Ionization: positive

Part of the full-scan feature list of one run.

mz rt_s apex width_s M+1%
269.949 43 9.1e1 3 -
444.833 43 8.3e1 3 -
255.943 43 7.7e1 4 -
214.915 43 7.6e1 4 -
201.974 44 1.3e2 4 -
299.904 44 9.8e1 4 -
231.923 44 9.0e1 5 -
527.882 44 8.3e1 4 -
320.863 46 9.9e2 2 -
322.864 46 4.3e2 2 -
404.826 46 1.8e2 2 -
542.726 47 6.6e2 3 -
458.765 47 5.4e2 3 -
544.722 47 3.5e2 3 -
526.755 47 3.3e2 2 -
274.874 47 3.2e2 3 -
442.792 47 2.4e2 3 -
374.808 47 1.2e2 3 -
546.722 47 9.1e1 2 -
778.633 47 8.2e1 2 -
610.712 47 7.6e1 2 -
206.880 47 1.7e3 3 -
292.846 47 9.0e2 3 -
632.642 47 2.8e2 3 -
716.606 47 2.7e2 2 -
878.559 47 8.6e1 3 -
694.671 47 7.8e1 3 -
290.843 48 2.8e3 3 -
122.922 48 1.1e3 3 -
208.884 48 4.9e2 3 -
124.923 48 2.0e2 3 -
548.685 48 1.9e2 2 -
634.644 48 1.7e2 2 -
616.671 48 1.6e2 2 -
806.539 48 1.4e2 2 -
294.846 48 1.4e2 3 -
890.498 48 1.1e2 2 -
207.892 48 8.1e1 2 -
892.499 48 7.5e1 3 -
175.117 49 1.9e2 2 -
